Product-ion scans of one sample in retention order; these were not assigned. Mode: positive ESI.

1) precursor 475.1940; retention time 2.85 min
mass	I(rel)
238.1048	100.0
192.1021	51.2
239.1086	36.1
220.0905	12.4
238.1448	11.3
204.0802	11.0
260.0805	10.3
193.1013	9.5
315.1354	8.2
166.0869	7.8
455.2892	7.8
103.0362	7.4
276.0553	7.4
293.0553	6.8

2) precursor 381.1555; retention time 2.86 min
mass	I(rel)
363.1565	100.0
121.0424	66.3
120.0786	39.1
365.1627	28.5
364.1509	24.7
187.0663	23.5
150.0757	23.3
373.6906	22.9
169.0511	22.0
345.1599	21.6
248.1062	21.0
158.1137	20.8
242.1471	20.8
179.1136	18.5

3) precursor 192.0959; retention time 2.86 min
mass	I(rel)
120.0817	100.0
121.0873	54.5
117.0663	21.4
147.1202	15.8

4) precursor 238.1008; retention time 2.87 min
mass	I(rel)
192.1017	100.0
120.0801	77.4
193.1068	7.8
220.0906	6.9
166.0908	5.8
148.0616	5.3
131.0446	4.6

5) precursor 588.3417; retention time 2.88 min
mass	I(rel)
585.2937	100.0
547.3333	56.3
350.2174	41.7
588.3494	37.9
306.1929	32.9
438.2612	31.8
586.3020	27.9
574.3406	26.0
395.2510	17.6
159.0931	15.4
235.1068	15.4
262.1661	15.2
394.2517	14.9
586.0549	14.8

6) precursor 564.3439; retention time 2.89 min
mass	I(rel)
547.3322	100.0
548.3388	29.7
133.0860	25.1
177.1133	13.2
561.3047	7.3
549.3386	6.5
309.1900	5.5
89.0581	5.1
353.2211	3.7
221.1377	3.5
562.3103	3.3
503.3091	3.2
175.0970	3.0
415.2558	2.6

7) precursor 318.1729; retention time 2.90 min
mass	I(rel)
301.1559	100.0
159.0926	46.0
302.1576	21.5
132.0829	17.7
144.0786	15.1
160.0863	10.3
168.0759	10.2
174.1078	10.0
215.0784	10.0
170.0590	9.8
132.0975	9.6
275.8369	9.3
273.2153	9.2
177.1112	8.7

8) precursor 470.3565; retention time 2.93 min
mass	I(rel)
453.3398	100.0
454.3457	39.0
435.3350	24.4
327.8627	9.2
451.2344	8.9
182.1540	8.5
465.1817	8.4
86.0964	8.1
437.3250	7.9
269.1170	7.4
184.1010	6.9
227.1806	6.9
246.9727	6.9
305.1605	6.9

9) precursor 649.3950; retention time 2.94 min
mass	I(rel)
632.3854	100.0
438.2729	40.8
633.3851	32.3
350.2173	29.8
482.3039	26.4
394.2413	26.2
306.1912	24.6
396.2448	10.8
526.3171	10.8
476.2645	9.7
262.1700	9.6
440.2820	8.8
646.6116	8.7
634.3881	7.9

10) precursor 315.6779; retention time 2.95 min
mass	I(rel)
89.0576	100.0
210.1179	42.4
133.0840	38.6
306.1919	33.3
117.0909	27.9
120.0840	25.0
293.1269	25.0
205.0877	23.8
222.1395	21.9
233.0683	21.7
105.0672	21.2
183.0770	21.0
187.1010	20.5
179.1283	20.2

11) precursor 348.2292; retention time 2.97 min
mass	I(rel)
229.1426	100.0
219.1100	15.0
312.2181	13.6
331.7075	10.7
333.1828	9.5
246.1302	8.8
186.1127	8.7
280.0182	8.6
181.0302	8.1
292.1716	8.1
237.1230	7.8
158.1005	7.6
219.1402	7.4
208.0957	7.3

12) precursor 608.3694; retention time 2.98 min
mass	I(rel)
591.3577	100.0
133.0863	42.2
191.0895	35.5
221.1349	30.8
606.3423	28.8
605.3320	24.1
566.4254	22.4
592.3748	21.6
173.1126	18.8
323.1451	18.5
159.1074	17.2
306.1295	16.5
476.2274	15.9
442.2829	15.4

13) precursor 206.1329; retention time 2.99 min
mass	I(rel)
170.1188	100.0
188.1272	76.9
102.0541	35.7
204.1248	26.7
103.0574	20.8

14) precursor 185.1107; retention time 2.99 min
mass	I(rel)
172.0402	100.0
125.9845	64.0
156.0838	61.2
149.0401	50.5
161.9659	47.7

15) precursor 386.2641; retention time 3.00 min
mass	I(rel)
369.2521	100.0
370.2542	31.7
324.2267	17.9
223.1593	17.7
371.2472	16.5
336.2047	15.7
173.0534	15.3
186.1486	15.2
326.1735	14.9
352.2575	14.5
193.0798	13.5
293.0724	13.5
133.0981	13.2
253.1658	13.1

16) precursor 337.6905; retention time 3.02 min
mass	I(rel)
329.1849	100.0
133.0864	88.7
89.0605	77.2
188.1031	52.1
318.6912	42.2
166.0913	30.3
221.1471	30.0
329.6877	29.6
319.2032	25.9
177.1071	20.0
307.1635	18.4
232.1300	16.8
250.1284	15.7
178.1155	15.5

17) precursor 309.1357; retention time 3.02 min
mass	I(rel)
291.1346	100.0
268.0669	85.3
175.0712	84.5
290.1469	76.7
157.1066	69.0
187.1069	68.2
223.1032	68.2
109.0687	65.9
283.1376	65.9
113.0079	65.1
139.0519	62.8
130.0701	58.1
293.1858	57.4
166.0588	55.8

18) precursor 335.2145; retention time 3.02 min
mass	I(rel)
318.1965	100.0
89.0595	62.5
177.1118	46.7
133.0862	41.1
199.1227	17.5
166.0880	14.4
329.1877	13.5
91.0780	13.1
221.1375	12.0
195.1261	10.8
210.1129	9.9
256.1307	9.9
331.1889	9.7
315.1589	9.6

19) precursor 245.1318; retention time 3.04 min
mass	I(rel)
227.1283	100.0
189.1131	33.5
228.1269	20.0
132.0979	17.1
97.1044	16.4
125.0946	10.6
145.1075	10.4
227.1696	8.7

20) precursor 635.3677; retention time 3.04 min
mass	I(rel)
177.1157	100.0
133.0856	67.6
619.3660	58.1
382.2457	43.9
547.3302	43.0
353.2190	42.3
282.1816	37.2
248.1428	36.9
370.1642	35.3
624.5767	35.0
223.1511	34.0
247.1451	34.0
614.2522	34.0
193.1204	32.1

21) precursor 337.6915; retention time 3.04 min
mass	I(rel)
133.0862	100.0
166.0912	61.5
329.1894	57.7
329.6874	32.5
245.1504	31.9
319.1874	30.4
129.0673	29.3
96.0887	28.1
210.1138	25.8
158.1142	22.3
318.1586	21.2
312.1175	20.6
97.0882	20.0
178.1146	20.0

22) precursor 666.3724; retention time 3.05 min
mass	I(rel)
649.3665	100.0
133.0840	52.2
103.0387	49.0
622.0250	31.5
177.1098	23.4
131.0711	17.6
650.3938	16.9
147.0638	16.8
191.0964	16.2
663.3351	12.4
235.1144	10.4
650.3157	10.4
87.0424	9.7
281.0601	9.6

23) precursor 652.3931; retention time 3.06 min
mass	I(rel)
103.0399	100.0
133.0858	96.8
635.3932	71.6
636.3804	57.3
649.3630	53.3
650.3696	53.1
219.1147	41.6
177.1131	40.3
567.9865	36.1
110.0758	33.4
221.1372	30.5
381.2049	30.5
207.0649	30.0
213.0832	27.3

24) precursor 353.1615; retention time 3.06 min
mass	I(rel)
335.1614	100.0
317.1505	26.3
121.0399	25.0
351.1951	17.9
159.0953	15.2
351.2188	12.5
325.1282	9.8
86.0973	8.0
351.1402	7.8
120.0769	7.4
122.0456	7.4
122.0596	7.3
309.1832	7.2
321.1658	6.8

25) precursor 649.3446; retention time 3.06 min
mass	I(rel)
103.0389	100.0
646.6191	91.7
131.0737	63.7
647.3855	52.7
488.7126	41.4
133.0847	38.7
397.2437	38.1
646.1415	38.1
129.1023	35.1
644.3302	33.9
646.8818	32.7
296.1557	32.4
605.8813	32.4
428.2107	31.8

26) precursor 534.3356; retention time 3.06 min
mass	I(rel)
534.3408	100.0
517.3124	32.4
156.1055	27.9
518.3125	27.7
103.0746	27.6
222.1456	22.9
219.1248	21.4
216.0998	20.6
489.3033	20.6
443.2638	19.8
177.1128	18.9
335.1843	18.9
393.1942	18.7
102.0566	17.7

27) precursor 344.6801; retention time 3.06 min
mass	I(rel)
329.1996	100.0
324.2147	89.0
326.2054	81.9
217.1018	68.4
103.0412	64.5
100.1085	63.9
103.0685	62.6
183.1326	58.1
166.0891	57.4
327.1571	56.2
149.0965	50.3
293.1383	50.3
177.1069	49.7
253.2626	49.0

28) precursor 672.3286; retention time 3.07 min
mass	I(rel)
613.3342	100.0
205.0955	54.9
205.0705	42.0
160.1014	40.6
669.3068	38.2
486.7775	37.5
319.0845	35.5
299.1655	35.2
172.0928	34.1
594.6342	34.1
669.1370	34.1
647.9573	33.8
201.1164	33.5
298.1856	33.1

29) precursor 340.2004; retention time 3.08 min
mass	I(rel)
133.0863	100.0
89.0596	65.2
177.1117	40.4
199.1250	17.3
221.1331	15.6
178.1109	8.3
243.1513	8.2
265.1649	8.0
190.1177	8.0
233.1143	5.6
131.0754	5.5
155.1040	5.5
195.1214	5.5
175.1091	5.4

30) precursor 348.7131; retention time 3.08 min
mass	I(rel)
133.0853	100.0
177.1116	69.7
340.2102	53.3
89.0618	52.8
221.1380	22.5
309.1904	12.2
195.1243	11.8
134.0878	11.6
199.1296	10.5
265.1680	9.0
188.0995	8.8
340.7133	8.2
175.0961	7.7
296.1816	7.7

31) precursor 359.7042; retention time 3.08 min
mass	I(rel)
351.1993	100.0
133.0869	59.8
188.1013	53.1
89.0614	52.7
177.1133	45.4
340.7151	41.6
254.1429	20.1
351.7084	20.1
221.1446	19.0
227.1783	16.7
233.0799	15.7
210.1120	15.4
144.0793	14.4
337.1682	13.9

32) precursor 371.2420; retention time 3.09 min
mass	I(rel)
133.0859	100.0
89.0581	27.4
283.1701	24.5
177.1106	20.1
334.2285	19.0
156.0917	18.8
134.0838	18.7
221.1401	18.7
178.1201	18.3
187.1439	18.3
250.0854	18.1
369.1920	17.7
369.6562	16.1
254.1713	15.4

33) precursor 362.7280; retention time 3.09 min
mass	I(rel)
89.0583	100.0
133.0883	61.4
240.1538	51.3
188.0986	44.9
116.1127	41.2
355.7340	40.1
115.0835	39.7
315.1873	38.2
86.0994	36.3
361.2036	35.6
280.1440	32.9
323.1636	32.6
351.2191	31.8
177.1094	30.3

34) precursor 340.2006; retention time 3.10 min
mass	I(rel)
133.0859	100.0
89.0594	61.5
177.1107	35.3
338.1903	18.1
155.0920	14.1
199.1270	13.6
323.1350	12.8
293.3353	11.2
308.1681	10.1
117.0699	9.5
124.0803	9.4
145.0842	9.4
245.0874	9.4
256.2674	9.4

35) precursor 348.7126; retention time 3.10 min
mass	I(rel)
133.0854	100.0
177.1139	29.9
89.0697	20.2
103.0401	18.0
214.1803	16.0
265.1720	15.7
340.6996	14.9
155.0984	14.1
318.7056	13.5
199.1309	12.7
340.2366	12.5
201.0999	12.3
221.1351	11.8
143.0991	11.5

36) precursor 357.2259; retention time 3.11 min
mass	I(rel)
340.2062	100.0
133.0825	91.4
103.0382	48.6
221.1336	39.6
349.2320	37.3
340.7111	36.5
166.0934	30.7
103.0781	29.9
201.1333	29.7
177.1118	29.1
132.0708	24.7
349.7136	23.9
227.1726	22.6
178.1080	21.5

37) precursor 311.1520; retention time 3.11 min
mass	I(rel)
293.1496	100.0
121.0396	48.9
294.1537	47.1
239.1499	16.2
193.0853	15.7
95.0833	14.7
267.1369	14.7
100.0824	14.5
113.0587	14.3
187.1149	14.3
109.0648	13.7
119.0838	13.4
85.0833	12.8
295.1597	11.9

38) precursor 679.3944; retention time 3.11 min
mass	I(rel)
679.3987	100.0
663.3922	39.1
221.1371	35.9
469.3222	34.7
229.1625	31.3
141.0540	28.6
338.2094	28.4
234.1175	26.9
177.1105	25.9
650.3317	25.4
381.2155	25.2
646.7601	25.2
537.7792	24.9
242.1400	24.5

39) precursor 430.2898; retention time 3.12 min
mass	I(rel)
413.2752	100.0
414.2791	39.7
131.0738	29.3
177.1199	23.1
292.1939	23.1
221.1250	21.7
261.0375	20.8
89.0653	20.6
349.1977	20.6
414.2314	19.8
412.7182	19.4
228.1237	19.2
253.1624	19.0
133.0839	18.7

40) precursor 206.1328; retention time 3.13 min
mass	I(rel)
189.1111	100.0
171.1026	55.3
190.1151	20.9
125.0982	12.0
188.1268	8.2
102.0531	5.7
76.0728	5.5
135.0809	4.7
172.1012	4.7
97.1025	4.3
158.1243	3.6
172.1185	3.2
143.1042	3.1
153.0889	2.7

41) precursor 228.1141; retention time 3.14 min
mass	I(rel)
181.1211	100.0
182.1303	39.1
209.0508	31.8
209.1203	28.0
171.1030	27.7
145.1001	26.6
163.1117	25.6
191.1064	24.2
209.0100	18.0
193.1203	12.1
202.8416	11.4

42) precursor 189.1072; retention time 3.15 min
mass	I(rel)
125.0953	100.0
171.1009	97.1
97.1011	27.8
172.1032	11.5
153.0901	8.7
170.0906	7.7
118.0751	7.1
135.1034	7.0
107.0848	5.7
126.0939	3.3

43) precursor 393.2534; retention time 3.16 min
mass	I(rel)
133.0851	100.0
221.1338	69.0
177.1143	56.9
89.0607	56.2
391.1977	51.1
377.1763	42.5
130.0638	36.4
329.1586	32.0
234.1658	31.3
222.1211	31.0
358.1575	30.7
329.1953	29.4
391.3041	27.5
279.1433	25.2

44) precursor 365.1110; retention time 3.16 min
mass	I(rel)
101.0615	100.0
243.1272	69.0
215.1518	65.2
139.0488	64.7
89.0596	61.9
254.0381	59.2
363.1927	58.7
199.1839	58.1
173.0903	56.5
320.1968	55.4
201.0900	54.3
185.0077	51.1
199.1299	50.0
266.1680	50.0

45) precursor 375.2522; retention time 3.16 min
mass	I(rel)
133.0844	100.0
158.1152	90.4
177.1160	79.5
89.0596	74.2
83.0483	59.0
116.0706	50.7
80.0538	48.5
245.1401	44.6
232.1298	43.2
159.1173	41.5
299.0950	39.7
367.1993	39.7
221.1346	39.3
101.0589	38.9

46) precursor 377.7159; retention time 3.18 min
mass	I(rel)
376.1911	100.0
309.1913	50.8
326.2330	45.7
221.1389	41.4
362.2524	40.9
133.0838	31.4
167.0795	30.4
332.1643	29.3
83.0444	27.7
87.0450	27.4
353.2137	27.1
103.0359	26.1
163.0955	26.1
247.1683	26.1

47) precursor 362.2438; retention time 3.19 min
mass	I(rel)
326.2325	100.0
308.2209	25.6
327.2367	18.7
251.1985	14.5
344.2461	8.6
324.2170	7.1
252.2007	5.2
215.1793	4.9
309.2228	4.9
121.1004	4.5
280.2266	4.4
360.2456	4.3
214.1402	4.2
233.1907	4.0

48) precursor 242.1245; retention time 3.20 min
mass	I(rel)
168.0598	100.0
186.0679	23.8
125.0592	13.8
223.0903	13.0
169.0602	12.0
99.0059	11.8
224.1272	11.8
207.1395	8.7
188.0697	7.2

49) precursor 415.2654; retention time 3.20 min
mass	I(rel)
357.1353	100.0
165.0518	90.3
133.0851	86.5
251.0888	34.3
398.2076	33.2
177.1095	28.8
107.0448	24.2
353.2166	23.6
399.2621	23.0
398.2476	21.7
134.0901	20.6
89.0625	19.7
283.1780	18.9
398.1354	18.9

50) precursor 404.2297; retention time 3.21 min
mass	I(rel)
133.0855	100.0
89.0595	90.4
395.2262	72.7
395.7260	41.7
166.0963	30.8
177.1132	30.4
254.1396	23.1
232.1355	19.7
221.1364	18.5
385.2455	16.4
384.7396	15.8
131.0681	13.8
233.1278	12.0
210.1117	11.9

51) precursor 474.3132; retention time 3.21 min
mass	I(rel)
457.3138	100.0
472.3137	87.0
269.1345	86.4
228.1185	82.8
472.2247	73.9
219.1355	73.4
370.6736	60.3
191.1308	55.0
337.2020	54.4
245.1907	53.2
125.0606	52.7
304.2093	52.7
260.1772	49.1
195.1209	48.5

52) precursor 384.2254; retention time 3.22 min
mass	I(rel)
133.0863	100.0
89.0605	61.6
177.1115	46.4
384.2303	37.2
382.2160	25.8
155.0996	17.1
134.0906	16.6
221.1358	12.2
195.1266	11.3
199.1277	11.0
349.1971	9.1
90.0651	7.9
178.1193	7.3
175.0960	7.2

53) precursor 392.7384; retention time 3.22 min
mass	I(rel)
133.0874	100.0
89.0595	48.7
177.1146	47.8
221.1374	12.8
391.2081	12.6
227.1723	12.5
265.1656	11.8
178.1130	11.0
384.2448	10.3
103.0710	10.0
267.1876	8.2
153.0868	7.5
155.0980	7.5
109.1073	7.4

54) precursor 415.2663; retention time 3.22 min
mass	I(rel)
413.2071	100.0
103.0402	33.2
179.1097	29.1
87.0453	26.7
357.1320	25.0
275.0355	21.6
109.1004	20.6
353.2100	20.6
186.1120	20.2
204.1145	19.8
372.1891	19.8
397.2433	18.9
413.7045	18.9
102.0997	18.7

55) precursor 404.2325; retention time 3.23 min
mass	I(rel)
193.0495	100.0
395.7322	90.2
133.0863	86.4
177.1141	50.3
393.2500	48.9
210.1152	48.0
387.1751	45.1
103.0403	37.9
395.2307	36.7
217.1041	35.5
89.0519	32.7
217.1389	32.1
283.8884	30.1
102.0517	27.7

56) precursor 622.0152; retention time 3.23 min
mass	I(rel)
290.9230	100.0
620.3329	96.9
229.9200	92.4
86.0967	83.3
475.8774	81.8
606.3921	81.8
247.9206	78.0
538.7824	74.3
274.9349	72.7
206.0539	68.9
279.1357	68.9
425.2369	68.9
618.9349	68.9
266.9686	68.2

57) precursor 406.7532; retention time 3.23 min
mass	I(rel)
405.2446	100.0
103.0393	52.5
133.0866	44.0
89.0605	43.7
177.1129	28.4
193.0497	23.2
340.2100	23.0
391.2201	17.9
194.0517	16.2
391.2511	16.2
265.1688	15.4
253.1266	14.4
399.7441	13.8
200.1315	12.7

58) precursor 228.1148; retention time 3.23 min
mass	I(rel)
184.1689	100.0
121.0993	78.6
209.1216	72.7
211.1168	72.7
186.1046	70.9
186.9588	65.0
165.1240	54.7
135.1155	53.0
145.9265	47.9
184.0801	47.0
115.9612	41.0
186.1440	13.7

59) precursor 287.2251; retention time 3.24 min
mass	I(rel)
184.1689	100.0
185.1717	12.9
127.1152	2.1

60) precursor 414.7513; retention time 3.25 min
mass	I(rel)
133.0867	100.0
89.0590	47.4
177.1134	44.2
406.2485	23.4
221.1400	18.9
199.1249	16.8
413.2006	14.9
309.1877	11.9
178.1124	10.2
243.1512	9.6
406.7528	9.5
353.2139	9.1
397.2467	8.9
117.0936	8.3

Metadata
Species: Homo sapiens
MS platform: maXis
Preparation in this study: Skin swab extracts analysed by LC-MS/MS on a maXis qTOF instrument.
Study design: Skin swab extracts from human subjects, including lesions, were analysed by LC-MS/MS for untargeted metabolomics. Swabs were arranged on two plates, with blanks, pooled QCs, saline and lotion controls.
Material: skin swab extract
Title: skin swabs
Tags: skin swabs, lesions
Accession: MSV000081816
